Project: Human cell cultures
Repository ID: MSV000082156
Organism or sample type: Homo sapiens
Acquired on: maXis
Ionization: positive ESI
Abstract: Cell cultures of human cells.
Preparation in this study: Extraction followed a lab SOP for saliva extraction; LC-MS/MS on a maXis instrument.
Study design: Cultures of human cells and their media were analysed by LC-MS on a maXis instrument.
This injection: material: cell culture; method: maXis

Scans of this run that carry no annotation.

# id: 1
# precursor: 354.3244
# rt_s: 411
   peak_mz      Abund
    77.007         11
    95.087         12
   117.070         16
   160.050          7
   184.076        100
   186.901         14
   239.244         17
   245.072         11
   256.264         11
   264.269         40
   265.280         13
   266.256         10
   282.837          9
   309.129         10
   311.884         11
   328.827         10
   330.820         17
   331.308         40
   335.843         17
   354.328         26

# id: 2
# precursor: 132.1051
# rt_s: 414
   peak_mz      Abund
    86.099         60
   101.014         28
   113.967         11
   132.102        100

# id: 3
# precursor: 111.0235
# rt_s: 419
   peak_mz      Abund
    78.997         11
    88.008        100
    90.002         66
    96.013         97
    99.948         32
   100.013         83
   101.025         12
   101.963          8
   107.011         65

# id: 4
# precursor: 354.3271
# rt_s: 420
   peak_mz      Abund
   131.093         25
   174.060         25
   184.067         53
   185.078         44
   201.027         21
   207.069         25
   220.044         44
   262.042         24
   264.266         61
   291.934         11
   302.238          6
   314.292         21
   321.324         14
   330.828         16
   331.302         73
   332.304         15
   333.307         21
   335.833         23
   338.339        100
   344.782         22
   349.312         22
   351.828         13

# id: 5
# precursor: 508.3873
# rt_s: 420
   peak_mz      Abund
   104.109         39
   181.022         29
   184.079        100
   235.100         35
   240.099         75
   241.104         16
   264.272         39
   305.043         42
   351.044         45
   361.240         22
   411.184         45
   419.108         28
   459.196         30
   505.254         31
   506.371         22

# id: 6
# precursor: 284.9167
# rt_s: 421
   peak_mz      Abund
    91.060         33
   107.086         26
   119.090         30
   121.107         26
   135.078         31
   136.089         32
   137.094         39
   147.819         11
   151.117         28
   161.130         70
   171.123         25
   173.128         18
   173.137         25
   174.863         26
   176.113         24
   182.112         24
   186.144         26
   192.885         19
   201.115         14
   201.183         28
   207.206         19
   215.887         22
   231.866         26
   238.881         36
   253.190         24
   254.192         19
   255.210        100
   256.212         38
   261.914         44
   262.899         16
   271.205         47
   279.904         23
   283.263         23

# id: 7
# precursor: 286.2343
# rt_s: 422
   peak_mz      Abund
    91.052         11
   107.091         13
   109.106          9
   111.121          7
   133.099         18
   135.077          8
   143.086          6
   146.122          9
   157.102          9
   159.126         14
   162.137         11
   166.160         13
   171.116         10
   173.130          6
   176.155         18
   176.860         11
   177.167          8
   186.147          6
   202.128          9
   202.863         12
   203.140          7
   203.171         12
   204.896          9
   211.144          9
   213.166          9
   216.179          8
   228.117         10
   238.884          9
   240.185          7
   253.197         14
   255.212        100
   256.215         26
   260.943          8
   261.917          7
   264.892          6
   272.216          7

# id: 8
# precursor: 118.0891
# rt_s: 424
   peak_mz      Abund
   117.956         12
   118.062         12
   118.086        100

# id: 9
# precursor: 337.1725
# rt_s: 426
   peak_mz      Abund
   109.076          5
   153.021         10
   164.983         11
   170.995          9
   174.990          7
   181.053         14
   189.008         40
   193.049         12
   199.010         11
   200.017         10
   201.005          8
   208.983          4
   213.022         10
   217.015          8
   218.973         13
   221.071          6
   225.015         10
   229.017          7
   234.954          3
   235.217          2
   236.240         10
   238.034          6
   253.076          6
   267.087         13
   295.123         18
   320.276         12
   333.116         11
   335.148         14
   335.297          8
   337.170        100

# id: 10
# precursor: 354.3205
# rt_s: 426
   peak_mz      Abund
    83.021         17
   137.137         19
   177.163         10
   181.951         13
   184.072        100
   201.116          2
   256.263         10
   264.271         18
   311.139          8
   313.101         14
   313.299          7
   314.293          9
   330.888         14
   331.313         18
   331.381          9
   332.313         11
   334.167         10
   343.282         11
   344.282         13
   350.843         12
   352.171         10
   354.323         15

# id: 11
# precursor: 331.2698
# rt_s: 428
   peak_mz      Abund
    93.070         68
    94.074         29
    95.089         70
   107.085         81
   108.091         39
   110.102         33
   117.069         41
   119.092         32
   123.084         34
   123.113         39
   133.102        100
   147.119         42
   157.130         49
   161.133         39
   163.113         50
   163.146         37
   167.108         31
   175.111         32
   175.148         55
   177.129         27
   185.135         33
   189.169         39
   193.023         29
   203.177         64
   209.159         28
   215.143         28
   233.157         28
   248.180         31
   249.181         60
   252.187         33
   257.192         42
   261.173         27
   261.199         28
   275.200         30
   289.727         28
   313.258         40

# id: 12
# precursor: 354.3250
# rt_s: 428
   peak_mz      Abund
    99.060         35
   100.046         41
   117.072         26
   127.081         25
   149.098          7
   184.071        100
   188.117         32
   203.034         16
   217.897         13
   239.235         37
   262.259         32
   264.269         41
   265.284         32
   298.036         14
   298.342         10
   301.926         13
   313.287         51
   323.880         21
   331.301         94
   332.306         35
   333.317         32
   337.755          4
   343.276         27
   346.205         32
   349.142         23
   354.321         63

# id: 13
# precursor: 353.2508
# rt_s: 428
   peak_mz      Abund
    97.047         12
   141.108         12
   160.040         15
   184.038         11
   184.074        100
   185.105         13
   251.263         15
   257.275         12
   262.254         16
   263.251         12
   264.269         55
   265.832          8
   284.300          9
   315.307         11
   331.307         54
   331.885         11
   333.905          3
   349.824          5
   351.196         10

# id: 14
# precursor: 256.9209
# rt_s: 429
   peak_mz      Abund
    97.101         50
   115.965         46
   117.957         36
   136.005         42
   197.119         43
   201.125         30
   202.868          6
   212.879         22
   215.897         51
   217.888         61
   228.911         24
   229.074          5
   233.897        100
   240.088         46
   249.222          9
   251.911         24
   253.899         37
   255.243         31

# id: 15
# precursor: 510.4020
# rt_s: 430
   peak_mz      Abund
   105.112         26
   124.995         25
   173.026         35
   184.071         75
   213.047         28
   255.994         21
   393.199         19
   403.710         19
   404.891         18
   417.290         18
   418.857         26
   419.685         33
   421.267         14
   435.671          9
   450.382         31
   462.321          7
   470.285         21
   486.950         23
   508.249         24
   508.354         28
   510.400        100

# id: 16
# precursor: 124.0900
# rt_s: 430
   peak_mz      Abund
   124.041         24
   124.088        100

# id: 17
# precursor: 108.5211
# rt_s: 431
   peak_mz      Abund
    86.508         20
    87.001         23
    90.510         21
    99.514         30
   100.395          3
   108.519        100

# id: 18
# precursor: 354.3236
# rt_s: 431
   peak_mz      Abund
    77.007         24
    95.088         19
   123.117         24
   163.116         11
   164.058         19
   165.065         15
   169.082         13
   184.075        100
   185.081         13
   194.187         11
   202.025         14
   213.889         15
   237.236         16
   239.229         13
   248.205         18
   251.913         14
   251.993         29
   265.265         19
   307.961         12
   309.133         36
   313.268         14
   314.295         14
   317.076         19
   331.307         79
   331.862         17
   331.887         20
   332.392         23
   333.293         18
   344.011          3
   344.331         17
   349.318         29
   349.852         19
   354.323         94

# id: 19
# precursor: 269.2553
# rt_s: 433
   peak_mz      Abund
    82.074         32
   107.082         26
   125.097         43
   139.115         30
   140.003         18
   143.114         21
   150.185         20
   163.144         21
   167.149         20
   170.114         25
   171.131         20
   177.162         25
   185.149         29
   195.172         35
   199.173         24
   209.236         28
   213.188         15
   221.118         18
   226.122         17
   229.121          6
   233.219         14
   234.239         25
   235.152          5
   251.235        100
   252.239         26

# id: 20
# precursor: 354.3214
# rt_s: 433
   peak_mz      Abund
   101.060         12
   131.085         17
   138.073         18
   157.823          6
   177.116         15
   181.119         14
   184.073        100
   234.980          3
   263.257         18
   264.263         36
   265.272         11
   280.170         23
   292.301         15
   310.114         17
   329.284         19
   331.304         85
   332.314         10
   350.329          7

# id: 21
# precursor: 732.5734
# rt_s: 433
   peak_mz      Abund
   184.074        100
   184.890          8
   185.076          7
   199.170          2
   309.171          6
   354.193          9
   369.345          5
   370.665          5
   409.220          4
   451.000          7
   458.327          8
   465.062          8
   474.874          5
   498.195          4
   525.182          6
   531.104          5
   533.693          6
   589.525          7
   601.034          7
   649.349          3
   676.047          4
   679.227          4
   688.884          2
   693.974          6
   715.656          9
   722.506          6
   729.560          8
   729.606          8
   730.383          6
   730.518          4
   730.595          9
   730.976          3
   732.576         15

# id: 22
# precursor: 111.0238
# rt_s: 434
   peak_mz      Abund
    88.007         51
    93.056         17
    93.108          6
   101.945         36
   107.016        100

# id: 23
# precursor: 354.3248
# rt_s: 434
   peak_mz      Abund
    95.018         74
   155.126         43
   160.047         42
   169.122         44
   184.077         90
   217.886         34
   233.141         29
   257.225         27
   262.241         28
   264.273        100
   265.272         21
   296.277         36
   309.939         45
   313.292         36
   330.856         29
   331.310         48
   335.810         31
   350.918          8
   351.692          9

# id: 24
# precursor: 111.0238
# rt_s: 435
   peak_mz      Abund
    88.003         61
    89.005         57
    95.004         12
    98.014         28
   100.047         13
   106.017         38
   108.976         21
   109.020        100
   111.026         37

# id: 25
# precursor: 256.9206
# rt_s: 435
   peak_mz      Abund
    95.049         48
   171.980         33
   192.874         32
   215.887         70
   216.081          5
   216.253          8
   231.930         26
   233.898        100
   235.730         14
   235.777          8
   235.891         28

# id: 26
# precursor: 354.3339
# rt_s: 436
   peak_mz      Abund
   117.076         32
   147.082         51
   184.073        100
   185.077         59
   190.095         32
   213.112         21
   233.899         29
   239.118         47
   264.073         16
   264.264         45
   275.244         46
   309.135         43
   313.294         59
   331.311         47
   332.297         24
   332.977         17
   338.047         23
   348.820         23
   349.306         28
   354.334         46

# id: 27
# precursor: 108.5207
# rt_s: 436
   peak_mz      Abund
    94.945         28
    98.013         32
    99.002         26
    99.513         56
   108.521        100

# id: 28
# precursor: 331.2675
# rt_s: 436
   peak_mz      Abund
    93.073         63
   109.097         54
   121.098         48
   131.087         98
   145.098         43
   149.106         33
   173.135         39
   175.156         50
   181.065         45
   181.112         50
   187.108         34
   189.159         60
   193.126         72
   197.128         32
   203.174         59
   215.144         43
   219.142         54
   226.169         31
   227.867         33
   229.204         55
   231.222         62
   233.151         37
   237.897         34
   243.210         26
   247.166         37
   249.178         58
   256.027         56
   265.214         52
   267.214         38
   285.222         66
   295.220         28
   295.241         29
   308.893         56
   312.874         32
   313.247         87
   329.243        100

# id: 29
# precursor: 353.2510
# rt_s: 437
   peak_mz      Abund
    77.013         15
    86.098         24
    99.065         14
   113.078         18
   117.078         36
   128.051          5
   147.112         21
   147.904          6
   160.041         16
   164.053         17
   174.058         15
   184.074         86
   185.078         16
   191.137         16
   193.090         21
   199.043         12
   253.071         12
   261.020         12
   262.244         43
   264.263         47
   296.297          8
   325.814         22
   329.876         14
   331.308         33
   332.305         18
   343.791         23
   349.318         18
   353.247        100

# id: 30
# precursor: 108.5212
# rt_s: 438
   peak_mz      Abund
    90.509         25
    98.011         18
    99.514         43
    99.557          6
   106.837          5
   108.520        100

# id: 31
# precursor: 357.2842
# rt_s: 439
   peak_mz      Abund
    91.058         32
    93.068         40
   107.087         48
   115.958         45
   129.072         59
   131.087         36
   161.096         30
   161.131         28
   167.113         49
   171.081         29
   171.115         34
   173.132         34
   175.141         35
   177.162         62
   183.122         35
   191.146         34
   202.094         17
   212.159         28
   215.883         11
   229.194         29
   233.154         38
   235.173        100
   249.186         25
   255.174         32
   273.176         37
   275.268         40
   287.205         35
   303.231         17
   314.295         27
   315.226         20
   319.028         37
   331.227          6
   332.309         30
   334.817         38
   335.853         41
   341.305         26

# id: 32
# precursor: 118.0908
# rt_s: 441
   peak_mz      Abund
    99.516         37
   118.088        100

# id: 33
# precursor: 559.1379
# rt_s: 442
   peak_mz      Abund
   185.071         10
   224.061         14
   225.066          9
   230.052          7
   271.902          7
   276.782          9
   291.091          7
   299.057          6
   299.096          9
   300.064          8
   301.060          9
   302.205          7
   328.792          7
   334.828          6
   337.226          7
   351.729          6
   358.080         16
   371.113          5
   373.089         15
   373.414          4
   373.780          4
   374.101          8
   375.101          7
   392.943          6
   403.132          9
   412.721          4
   468.130          7
   476.308          6
   514.511         11
   559.135        100

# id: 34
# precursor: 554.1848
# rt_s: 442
   peak_mz      Abund
   104.110          9
   113.065         11
   123.075          8
   131.118          9
   223.064         75
   224.946          8
   225.039          9
   225.066         12
   226.922         12
   249.001         11
   249.995         11
   268.976         10
   281.050         13
   285.021         17
   296.213          9
   297.083         13
   299.061         29
   300.058          8
   303.017         12
   328.228          9
   339.038          9
   342.208          9
   351.252          9
   355.068         47
   355.993         11
   356.086         10
   359.018         10
   359.065          9
   370.235          8
   371.101        100
   372.102         21
   373.092         13
   388.733         11
   430.323          8
   528.969         12
   552.110          9

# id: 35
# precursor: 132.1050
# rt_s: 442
   peak_mz      Abund
    86.096         68
   100.017         56
   101.011         21
   110.019         15
   112.022         23
   113.897          8
   114.959         13
   121.026          6
   132.105        100

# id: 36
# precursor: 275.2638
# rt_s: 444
   peak_mz      Abund
    83.091          7
   103.078          5
   107.083          1
   121.107          7
   135.922          3
   161.132          2
   209.008          6
   215.200          4
   247.117          4
   257.249        100
   257.859          2
   258.245         19

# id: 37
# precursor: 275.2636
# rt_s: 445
   peak_mz      Abund
    85.107          5
    95.093          5
   101.060          5
   111.086          4
   121.089          4
   123.099          1
   128.049          6
   135.115          1
   139.112          3
   149.129          5
   159.083          7
   171.140          4
   173.150          6
   219.142          5
   229.060          4
   257.249        100
   258.256         14
   259.269          5
   260.235          1
   263.713          4

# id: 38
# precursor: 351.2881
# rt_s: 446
   peak_mz      Abund
    96.079         12
   125.003         12
   164.042         11
   176.150         11
   179.012          6
   184.076        100
   185.075          9
   230.134          5
   253.898          5
   256.259         11
   262.250         34
   263.260         22
   264.268         48
   265.818         11
   267.285          9
   272.996         10
   285.184          3
   308.132          8
   313.301          3
   327.840          6
   342.267          9
   343.308         11

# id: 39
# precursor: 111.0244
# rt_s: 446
   peak_mz      Abund
    96.006         64
    97.008         48
   100.015        100
   103.952         60
   106.016         19
   111.024         47

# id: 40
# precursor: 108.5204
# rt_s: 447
   peak_mz      Abund
    97.012         23
    98.013         36
    99.514        100
   100.516         28
